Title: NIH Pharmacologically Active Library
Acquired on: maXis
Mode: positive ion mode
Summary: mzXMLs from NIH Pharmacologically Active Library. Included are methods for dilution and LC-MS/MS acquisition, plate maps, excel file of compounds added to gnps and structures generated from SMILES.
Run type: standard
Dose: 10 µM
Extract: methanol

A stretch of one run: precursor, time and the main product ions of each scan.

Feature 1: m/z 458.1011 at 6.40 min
[456.0986,92]
[356.9747,23]
[355.9801,31]
[354.9778,76]
[353.9837,44]
[328.9864,42]
[327.9891,71]
[326.9795,100]
[290.0148,39]
[289.0091,21]

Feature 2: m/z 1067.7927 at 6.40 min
[932.3585,21]
[556.4029,21]
[556.3540,30]
[553.3774,100]
[551.3954,24]
[524.8262,25]
[446.4098,23]
[314.1899,21]
[313.1758,37]
[198.1222,23]

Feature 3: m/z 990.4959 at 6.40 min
[539.3860,29]
[538.3923,55]
[537.3871,100]
[479.2297,24]
[427.0816,24]
[407.2689,33]
[393.3001,28]
[353.3837,24]
[258.8153,25]
[256.9264,24]

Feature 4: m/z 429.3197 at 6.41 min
[429.3186,100]
[427.3450,7]
[411.2350,9]
[400.0909,8]
[386.0239,8]
[311.2983,7]
[295.1779,9]
[284.8639,7]
[263.9834,8]
[123.1086,11]

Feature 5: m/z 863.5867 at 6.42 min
[794.5641,12]
[539.4105,21]
[539.3726,19]
[538.3956,48]
[537.3975,61]
[350.1764,37]
[349.1761,100]
[301.0993,13]
[281.0772,13]
[107.9700,12]

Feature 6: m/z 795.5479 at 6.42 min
[601.7079,91]
[572.8135,90]
[534.3901,84]
[450.7814,90]
[405.1749,100]
[283.1197,84]
[279.2881,86]
[277.0176,86]
[201.0014,84]
[143.0117,88]

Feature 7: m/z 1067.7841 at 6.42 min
[572.8469,27]
[555.3535,32]
[554.3969,33]
[553.3738,100]
[538.3740,45]
[537.3844,61]
[413.2192,27]
[314.1899,25]
[313.1794,50]
[127.9429,37]

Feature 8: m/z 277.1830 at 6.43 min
[259.1517,59]
[234.1100,37]
[186.1175,37]
[185.1142,40]
[172.1167,42]
[158.1022,37]
[156.9655,39]
[151.0770,41]
[149.0237,100]
[144.9629,39]

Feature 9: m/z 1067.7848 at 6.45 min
[555.3655,38]
[554.3837,51]
[553.3845,100]
[538.3893,37]
[537.3883,39]
[313.1808,83]
[286.8930,32]
[281.2639,25]
[247.2473,27]
[160.9755,30]

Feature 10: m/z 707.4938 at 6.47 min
[707.4879,100]
[674.6754,3]
[654.5109,4]
[451.3133,3]
[326.8602,3]
[326.1229,4]
[322.0668,3]
[271.8045,3]
[237.8981,3]
[216.9790,4]

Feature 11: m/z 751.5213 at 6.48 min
[751.5232,100]
[712.3746,24]
[709.3741,48]
[683.6125,26]
[537.3904,41]
[465.1573,24]
[419.4605,28]
[389.2758,26]
[244.8493,24]
[242.9531,29]

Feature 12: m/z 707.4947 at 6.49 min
[707.4886,100]
[539.3752,10]
[537.3834,21]
[525.3049,11]
[486.8278,9]
[385.1677,13]
[327.2313,11]
[246.9094,9]
[147.0842,11]
[131.9290,9]

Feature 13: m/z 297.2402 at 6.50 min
[291.2040,34]
[277.1798,35]
[258.1529,28]
[234.9756,26]
[219.0099,47]
[216.9792,38]
[198.1221,35]
[144.9590,100]
[128.9760,46]
[113.0092,30]

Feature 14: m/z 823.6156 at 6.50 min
[821.6078,14]
[539.3978,17]
[538.3947,47]
[537.5729,16]
[537.3935,100]
[370.1875,15]
[308.1160,12]
[270.1469,14]
[247.0627,13]
[232.8812,15]

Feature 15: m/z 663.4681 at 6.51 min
[663.4651,100]
[659.0674,4]
[627.9125,4]
[482.2893,4]
[450.7859,4]
[437.1981,5]
[409.2800,5]
[243.9474,4]
[236.9908,4]
[136.1158,5]

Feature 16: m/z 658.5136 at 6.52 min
[618.3928,63]
[450.9338,63]
[403.1840,74]
[239.1343,62]
[234.9982,72]
[217.9774,100]
[216.9803,78]
[198.9890,60]
[195.9488,77]
[144.9654,65]

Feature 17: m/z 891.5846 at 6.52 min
[662.6644,25]
[538.3908,39]
[537.3921,100]
[529.3962,28]
[376.3085,35]
[376.2300,45]
[228.9616,24]
[222.1197,25]
[185.0412,27]
[153.0701,28]

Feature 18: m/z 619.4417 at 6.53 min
[619.4360,100]
[577.3262,3]
[537.3894,4]
[534.3252,3]
[437.2307,3]
[411.1474,3]
[409.1491,8]
[275.0894,3]
[241.9639,3]
[240.9576,11]

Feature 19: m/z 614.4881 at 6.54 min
[533.2629,52]
[460.2069,51]
[368.3629,55]
[344.2169,64]
[248.0929,50]
[240.9608,100]
[221.0084,50]
[203.0664,52]
[196.0822,56]
[178.1216,51]

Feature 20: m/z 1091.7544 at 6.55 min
[580.3368,14]
[579.3306,34]
[578.3315,46]
[577.3311,100]
[412.1359,17]
[411.1465,27]
[410.1427,18]
[409.1601,16]
[409.1330,23]
[240.9579,36]

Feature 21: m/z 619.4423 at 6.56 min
[579.3372,50]
[577.3459,61]
[538.3901,36]
[409.1468,42]
[385.1652,70]
[331.0916,44]
[240.9527,100]
[222.9420,37]
[202.9645,40]
[149.0265,34]

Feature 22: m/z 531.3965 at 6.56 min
[403.1891,61]
[326.9218,34]
[313.3191,39]
[218.0831,34]
[216.9781,88]
[144.0146,34]
[143.0139,100]
[133.0301,39]
[104.9997,33]
[89.0225,38]

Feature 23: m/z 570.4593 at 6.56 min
[568.8286,52]
[505.1251,42]
[370.3600,45]
[369.3459,45]
[368.3466,48]
[311.2971,57]
[223.0966,40]
[158.0946,50]
[133.0838,100]
[123.1152,48]

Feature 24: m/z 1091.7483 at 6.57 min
[580.3303,29]
[579.3275,59]
[578.3414,24]
[577.3301,100]
[575.9809,10]
[559.7649,10]
[411.1407,11]
[409.1424,22]
[240.9604,20]
[170.9410,10]

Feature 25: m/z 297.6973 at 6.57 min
[242.0933,100]
[234.9848,67]
[216.9889,47]
[211.1206,67]
[199.0647,77]
[189.0452,43]
[185.1142,46]
[152.0596,54]
[126.9537,69]
[117.0415,64]

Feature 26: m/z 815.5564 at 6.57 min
[539.3887,42]
[538.3928,47]
[537.3941,100]
[483.8069,25]
[301.1165,27]
[298.1587,53]
[297.2285,25]
[265.2526,26]
[184.8787,27]
[99.9231,25]

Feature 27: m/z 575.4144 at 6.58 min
[575.4130,100]
[478.3285,9]
[439.3188,10]
[427.0736,10]
[411.1483,9]
[409.1390,12]
[400.7203,10]
[253.0016,9]
[236.9509,11]
[143.0117,9]

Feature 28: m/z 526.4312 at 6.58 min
[447.2726,80]
[389.1470,80]
[361.1941,92]
[324.9672,76]
[308.0534,82]
[239.1558,100]
[202.0045,76]
[143.0141,96]
[133.0816,82]
[109.0644,100]

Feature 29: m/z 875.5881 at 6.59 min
[539.3933,11]
[538.3950,49]
[537.3944,100]
[532.2989,11]
[363.1774,11]
[362.1782,25]
[361.1763,85]
[236.1458,11]
[189.1239,16]
[116.8694,10]

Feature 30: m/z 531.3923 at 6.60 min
[425.6552,36]
[403.1746,47]
[388.8168,33]
[385.1743,100]
[385.1473,55]
[243.1643,33]
[216.9815,41]
[143.0144,72]
[115.0246,32]
[105.0143,34]

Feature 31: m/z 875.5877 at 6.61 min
[579.3434,6]
[553.3644,6]
[539.3917,14]
[538.4001,21]
[537.3903,100]
[521.0117,7]
[362.1722,30]
[361.1758,34]
[346.8734,7]
[189.1245,6]

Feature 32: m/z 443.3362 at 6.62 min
[443.3317,100]
[441.3188,7]
[422.2783,7]
[363.2771,8]
[313.9696,9]
[182.9997,7]
[166.9620,8]
[136.9318,8]
[126.9564,7]
[117.9043,7]

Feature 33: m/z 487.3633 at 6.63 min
[487.3578,100]
[399.1437,7]
[352.3816,9]
[305.1710,8]
[297.2778,7]
[258.0729,9]
[234.1252,8]
[196.1158,9]
[155.9348,8]
[105.1283,8]

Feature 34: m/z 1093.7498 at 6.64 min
[581.3285,19]
[580.3314,20]
[579.3334,67]
[578.3441,53]
[577.3340,100]
[412.1318,19]
[411.1425,21]
[409.1439,34]
[242.9609,18]
[240.9518,35]

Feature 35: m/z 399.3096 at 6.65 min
[399.3050,100]
[287.0720,9]
[283.1366,8]
[268.8304,9]
[262.2208,8]
[238.8942,8]
[233.2369,10]
[217.1084,10]
[185.1170,8]
[122.9563,9]

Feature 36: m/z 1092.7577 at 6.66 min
[580.3295,25]
[579.3354,39]
[578.3372,22]
[577.3322,100]
[539.4636,8]
[412.1398,10]
[411.1492,17]
[409.1433,30]
[242.9555,9]
[240.9592,9]

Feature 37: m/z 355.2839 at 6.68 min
[355.2803,100]
[311.2862,34]
[227.9027,44]
[214.1769,32]
[187.1536,40]
[160.0099,29]
[133.9763,40]
[114.0783,38]
[111.0586,31]
[105.0733,38]

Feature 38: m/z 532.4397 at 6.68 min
[403.1813,70]
[387.1589,31]
[385.1725,92]
[253.0065,53]
[234.9896,61]
[216.9850,56]
[161.0324,38]
[143.0164,100]
[110.9747,28]
[104.9995,99]

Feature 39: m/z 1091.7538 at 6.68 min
[580.3226,19]
[579.3314,52]
[578.3368,23]
[577.3301,100]
[537.3774,11]
[411.1406,21]
[409.1390,20]
[242.9555,22]
[240.9595,50]
[226.9542,15]

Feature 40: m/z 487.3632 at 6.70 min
[487.3582,100]
[379.2732,8]
[332.8944,7]
[313.2878,11]
[286.3206,8]
[284.9515,8]
[248.0934,7]
[225.7775,7]
[194.9805,8]
[141.9166,9]

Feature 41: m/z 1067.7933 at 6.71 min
[599.8352,20]
[555.3711,23]
[554.3799,76]
[553.3693,100]
[551.4078,21]
[538.3965,26]
[537.3936,54]
[313.1762,34]
[231.0869,22]
[204.0437,23]

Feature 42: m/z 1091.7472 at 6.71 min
[580.3382,28]
[579.3339,65]
[578.3389,38]
[577.3318,100]
[458.9150,11]
[411.1375,12]
[410.1507,19]
[409.1425,46]
[242.9589,22]
[240.9566,24]

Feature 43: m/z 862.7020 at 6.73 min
[539.3852,11]
[538.3972,41]
[537.3950,100]
[386.9908,8]
[385.1684,8]
[369.2200,8]
[348.2910,20]
[326.1670,8]
[143.0190,9]
[96.1105,12]

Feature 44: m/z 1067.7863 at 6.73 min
[571.3242,13]
[555.4282,13]
[554.3652,24]
[553.3708,100]
[551.3909,17]
[538.3944,21]
[537.3906,36]
[467.7621,13]
[313.1806,25]
[289.0145,12]

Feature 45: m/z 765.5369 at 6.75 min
[765.5334,100]
[538.3950,17]
[537.3995,21]
[437.7933,17]
[283.2173,14]
[251.1340,15]
[250.1785,21]
[249.1584,17]
[200.1671,15]
[175.1327,15]

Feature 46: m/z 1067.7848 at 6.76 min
[555.3831,18]
[554.4283,19]
[554.3730,56]
[553.3723,100]
[553.1122,24]
[543.3907,19]
[537.3995,43]
[342.8819,19]
[314.2041,20]
[313.1791,35]

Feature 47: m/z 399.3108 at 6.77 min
[399.3091,100]
[384.7541,14]
[320.2411,19]
[300.9336,17]
[296.1328,16]
[223.2751,13]
[199.0423,18]
[187.0909,15]
[174.8983,14]
[146.9612,15]

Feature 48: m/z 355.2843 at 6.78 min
[355.2812,100]
[353.1930,32]
[325.1681,32]
[303.1578,32]
[298.1743,34]
[266.2617,36]
[264.1322,31]
[133.0678,47]
[125.0908,48]
[105.0672,33]

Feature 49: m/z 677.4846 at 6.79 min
[677.4778,100]
[673.7775,4]
[537.3959,7]
[481.2529,8]
[440.0158,5]
[385.1934,4]
[204.9715,5]
[202.9901,5]
[166.9905,5]
[144.8192,5]

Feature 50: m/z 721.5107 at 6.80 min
[721.5069,100]
[719.1226,8]
[615.3031,7]
[589.5159,8]
[587.3915,8]
[539.4080,12]
[537.4313,7]
[537.3944,12]
[246.9502,9]
[203.1007,9]

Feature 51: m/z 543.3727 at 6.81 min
[541.3798,39]
[540.3859,38]
[423.1832,32]
[329.1049,100]
[304.1776,34]
[252.9681,40]
[247.0316,35]
[220.9891,60]
[218.9944,49]
[180.9406,36]

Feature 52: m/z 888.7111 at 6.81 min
[538.4022,16]
[537.3895,64]
[432.2099,13]
[377.1699,17]
[376.2609,15]
[375.2961,29]
[375.2570,14]
[374.3003,100]
[372.2745,15]
[328.9115,17]

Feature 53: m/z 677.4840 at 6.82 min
[677.4781,100]
[673.3431,4]
[538.3851,6]
[537.3951,8]
[505.7962,4]
[368.1875,4]
[252.9887,4]
[182.9998,4]
[181.0985,5]
[161.0008,4]

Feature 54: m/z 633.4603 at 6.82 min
[633.4532,100]
[621.5988,4]
[587.4200,6]
[379.3424,5]
[242.9845,4]
[173.8994,4]
[170.9540,4]
[123.0909,4]
[122.0948,8]
[118.0644,5]

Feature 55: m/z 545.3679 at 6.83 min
[545.3629,100]
[351.9483,30]
[331.1035,46]
[240.9643,48]
[230.9958,39]
[220.9807,29]
[218.9948,67]
[160.9352,30]
[148.9463,30]
[101.0664,34]

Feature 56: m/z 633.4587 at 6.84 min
[633.4526,100]
[611.4288,5]
[483.0720,5]
[437.2189,5]
[234.9575,7]
[187.9304,4]
[182.9462,5]
[169.0364,4]
[147.9231,5]
[141.0690,4]

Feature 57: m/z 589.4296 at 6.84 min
[589.4255,100]
[500.4260,5]
[492.8633,6]
[488.3358,6]
[447.3737,6]
[434.9412,7]
[400.2862,8]
[393.2085,9]
[354.0390,6]
[218.9718,7]

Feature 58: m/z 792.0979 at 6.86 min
[731.3754,30]
[537.4003,66]
[535.3851,34]
[534.8822,90]
[534.3880,40]
[450.7932,100]
[386.1681,35]
[385.1687,51]
[366.1930,39]
[216.9809,30]

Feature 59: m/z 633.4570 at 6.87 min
[633.4481,100]
[413.2109,17]
[403.2180,19]
[400.1584,17]
[329.2579,18]
[291.0818,18]
[205.9319,21]
[204.9827,17]
[187.9084,17]
[116.1067,19]

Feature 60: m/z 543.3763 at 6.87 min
[513.1414,55]
[349.1805,71]
[323.3365,52]
[303.0467,51]
[190.9436,60]
[182.9417,51]
[180.9436,100]
[162.9364,69]
[83.9987,61]
[75.9766,58]

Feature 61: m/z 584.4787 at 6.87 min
[582.3790,57]
[567.1539,47]
[435.8336,48]
[311.2909,100]
[216.9851,46]
[190.8556,48]
[177.1138,51]
[147.9859,48]
[95.0886,50]
[46.9046,54]

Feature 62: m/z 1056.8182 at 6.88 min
[543.8781,3]
[543.3727,3]
[541.3988,4]
[540.3951,11]
[539.3953,58]
[538.3968,100]
[537.3913,93]

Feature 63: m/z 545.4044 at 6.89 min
[545.3963,100]
[329.1070,6]
[234.9872,5]
[218.9977,6]
[216.9790,7]
[180.9434,5]
[171.0081,5]
[164.9309,5]
[162.9344,13]
[143.1874,5]

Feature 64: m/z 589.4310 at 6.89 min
[589.4232,100]
[570.8983,7]
[549.3439,8]
[542.7441,8]
[487.8107,6]
[459.5272,7]
[361.1739,6]
[233.1905,7]
[192.1220,8]
[181.0417,6]

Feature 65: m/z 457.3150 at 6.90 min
[457.3113,100]
[370.7650,25]
[350.1573,26]
[347.1804,30]
[332.1344,23]
[255.0595,25]
[216.8555,23]
[202.1622,29]
[103.0568,26]
[79.9994,29]

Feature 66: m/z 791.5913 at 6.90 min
[537.3875,60]
[536.3871,34]
[535.3820,22]
[534.8827,27]
[534.3835,100]
[450.7949,30]
[450.2856,39]
[385.1658,30]
[366.1965,50]
[277.1724,23]

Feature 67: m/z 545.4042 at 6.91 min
[545.4009,100]
[403.1373,9]
[329.1078,13]
[242.9623,8]
[232.0008,10]
[218.9876,8]
[185.0407,11]
[180.9439,15]
[174.0015,8]
[162.9323,17]

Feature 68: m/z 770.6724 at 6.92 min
[537.3857,13]
[536.0604,9]
[366.1921,9]
[330.2223,13]
[329.2113,17]
[256.2591,34]
[144.0305,8]
[143.0144,100]
[115.0193,19]
[79.9425,8]

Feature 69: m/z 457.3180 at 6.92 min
[411.3067,75]
[290.0295,96]
[261.1286,92]
[253.1371,89]
[250.1156,77]
[227.1395,98]
[183.1126,83]
[182.9887,89]
[175.1481,100]
[160.0800,72]

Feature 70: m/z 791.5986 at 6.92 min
[537.3886,100]
[535.3766,80]
[534.8807,60]
[534.3902,67]
[451.3111,40]
[450.7928,45]
[450.2917,37]
[386.1711,41]
[366.1873,44]
[216.9822,51]

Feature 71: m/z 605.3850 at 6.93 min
[603.3873,38]
[538.3954,93]
[538.3661,45]
[537.3887,100]
[536.7380,44]
[234.9507,32]
[180.9482,31]
[164.9311,33]
[160.9146,30]
[156.0240,39]

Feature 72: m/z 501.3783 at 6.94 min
[501.3747,100]
[482.4772,3]
[445.1787,4]
[431.7011,4]
[305.1544,6]
[280.2303,3]
[272.1398,3]
[252.9604,3]
[231.1624,3]
[224.1444,4]

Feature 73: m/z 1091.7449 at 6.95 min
[580.3371,10]
[579.3333,63]
[578.3329,41]
[577.3317,100]
[455.9051,5]
[411.1436,11]
[410.1473,7]
[409.1440,34]
[242.9554,14]
[240.9576,20]

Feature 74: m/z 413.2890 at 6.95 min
[411.1706,85]
[371.2225,67]
[332.1429,79]
[325.2363,73]
[295.1938,100]
[245.0678,63]
[241.0988,73]
[185.1143,69]
[163.1344,89]
[137.0951,83]

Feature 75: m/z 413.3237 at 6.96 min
[413.3220,100]
[391.2977,5]
[381.9756,6]
[327.0696,5]
[273.1916,6]
[217.0967,6]
[165.9274,5]
[131.0869,7]
[121.1008,6]
[115.9631,5]

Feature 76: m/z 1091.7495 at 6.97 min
[580.3304,22]
[579.3289,35]
[578.3348,36]
[577.3315,100]
[411.1429,13]
[410.1559,9]
[409.1477,27]
[242.9553,16]
[241.9580,7]
[240.9575,23]

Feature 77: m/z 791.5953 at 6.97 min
[538.3870,52]
[535.3816,88]
[534.8747,91]
[534.3882,76]
[451.2795,88]
[450.7910,100]
[450.2912,89]
[403.1829,60]
[385.1733,60]
[234.9914,59]

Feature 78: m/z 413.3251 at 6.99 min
[413.3231,100]
[378.2769,12]
[282.9855,8]
[266.7195,8]
[257.3219,7]
[235.0914,9]
[214.8587,7]
[188.0802,8]
[148.9729,9]
[95.9231,7]

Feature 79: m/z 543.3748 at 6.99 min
[541.4018,46]
[540.3956,94]
[405.1426,44]
[331.1154,100]
[329.1113,75]
[261.0211,54]
[247.0265,52]
[230.9975,52]
[202.9587,55]
[162.9336,67]

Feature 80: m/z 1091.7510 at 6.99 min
[581.3312,8]
[580.3389,15]
[579.3313,65]
[578.3358,35]
[577.3311,100]
[412.1446,7]
[411.1385,6]
[409.1462,31]
[242.9550,21]
[240.9555,20]

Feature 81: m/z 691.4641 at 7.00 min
[691.4631,100]
[632.5734,25]
[545.3359,25]
[538.3800,37]
[396.0796,31]
[293.1295,24]
[282.1023,32]
[268.1061,24]
[181.0823,27]
[158.9791,27]

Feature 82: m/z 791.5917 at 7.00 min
[733.4001,35]
[731.3722,44]
[534.8873,69]
[534.3875,49]
[450.8032,35]
[450.2902,100]
[403.1766,36]
[385.1633,33]
[249.1819,30]
[218.9832,31]

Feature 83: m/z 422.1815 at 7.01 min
[380.7740,57]
[309.2385,51]
[294.8837,56]
[227.2059,61]
[216.9176,57]
[181.9643,100]
[166.9569,56]
[151.9957,50]
[149.9996,55]
[139.0454,49]

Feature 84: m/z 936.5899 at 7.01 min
[539.3906,3]
[538.3938,9]
[537.3925,22]
[425.1723,3]
[424.1748,8]
[423.1805,21]
[422.1774,100]

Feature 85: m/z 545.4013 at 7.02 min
[545.4023,100]
[333.0930,23]
[331.0901,52]
[253.9615,23]
[234.9440,26]
[207.0137,24]
[182.9432,43]
[133.0699,33]
[119.0844,34]
[117.0565,23]

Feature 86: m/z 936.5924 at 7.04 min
[538.3942,10]
[537.3993,25]
[425.1715,4]
[424.1758,22]
[423.1777,20]
[422.1778,100]
[421.2181,3]
[294.0161,3]
[181.9753,3]
[148.9836,4]

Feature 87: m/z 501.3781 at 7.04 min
[501.3729,100]
[499.2905,16]
[467.4855,14]
[441.1599,14]
[307.1802,15]
[258.1847,15]
[129.0370,12]
[117.0888,17]
[101.1064,20]
[95.8899,13]

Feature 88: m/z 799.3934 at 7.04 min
[677.3419,89]
[546.3588,58]
[544.8617,56]
[544.3665,88]
[543.8663,100]
[543.3700,80]
[512.1431,57]
[459.7691,60]
[162.9398,63]
[159.9896,55]

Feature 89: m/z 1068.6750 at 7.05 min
[555.3556,8]
[555.2594,8]
[554.3792,9]
[554.2533,41]
[553.3629,16]
[553.2549,100]
[552.4246,6]
[551.3937,9]
[538.3857,6]
[537.3953,13]

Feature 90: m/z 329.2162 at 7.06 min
[208.9720,28]
[200.9447,29]
[180.9464,42]
[164.9315,36]
[164.9083,28]
[162.9373,72]
[153.0181,28]
[134.9440,100]
[116.9305,39]
[105.0691,34]

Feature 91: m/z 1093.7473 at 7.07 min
[581.3333,6]
[580.3303,23]
[579.3306,44]
[578.3326,35]
[577.3315,100]
[411.1466,17]
[410.1405,11]
[409.1475,24]
[242.9576,11]
[240.9590,16]

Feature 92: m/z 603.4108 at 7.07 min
[603.4041,100]
[601.4200,23]
[538.3959,22]
[537.3918,67]
[487.3150,18]
[476.9836,18]
[378.8383,18]
[338.1443,18]
[191.7777,24]
[140.0988,25]

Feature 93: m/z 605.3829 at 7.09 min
[603.3990,100]
[538.3917,81]
[538.3511,46]
[537.3900,74]
[402.1435,41]
[359.1690,50]
[323.1360,50]
[313.1921,46]
[267.2660,43]
[76.9582,50]

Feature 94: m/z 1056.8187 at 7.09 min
[544.3724,3]
[543.8729,2]
[543.3756,3]
[541.3920,3]
[540.3935,12]
[539.3951,62]
[538.3965,100]
[537.3928,100]

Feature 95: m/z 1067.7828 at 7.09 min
[555.3511,27]
[554.3602,37]
[553.3708,100]
[553.2594,55]
[551.4139,31]
[539.3869,29]
[537.3831,31]
[260.0751,28]
[217.1903,24]
[200.9759,25]

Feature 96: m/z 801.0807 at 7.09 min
[677.3530,69]
[545.8660,49]
[544.3748,100]
[543.8833,54]
[543.3689,56]
[537.4014,70]
[331.0995,54]
[234.9513,56]
[230.9950,62]
[218.9951,76]

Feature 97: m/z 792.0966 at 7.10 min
[535.3708,34]
[534.3832,51]
[450.7936,28]
[450.2901,100]
[385.1768,26]
[366.1958,61]
[282.1048,28]
[234.9888,29]
[216.9835,46]
[143.0163,30]

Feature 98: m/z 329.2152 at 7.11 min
[257.1852,31]
[236.9663,31]
[220.9818,34]
[180.9447,100]
[164.9299,48]
[162.9349,35]
[144.9367,40]
[134.9379,35]
[116.9271,40]
[102.9137,51]

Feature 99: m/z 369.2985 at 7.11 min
[369.2967,100]
[367.1842,32]
[329.1319,31]
[285.1329,34]
[267.1688,37]
[239.1633,39]
[198.1280,38]
[142.1562,34]
[131.0004,37]
[129.9160,38]

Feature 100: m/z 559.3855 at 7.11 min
[559.3785,100]
[557.4791,11]
[557.3663,11]
[431.2796,13]
[310.3389,11]
[253.1790,12]
[249.2232,13]
[151.1456,13]
[135.1122,21]
[107.0493,10]
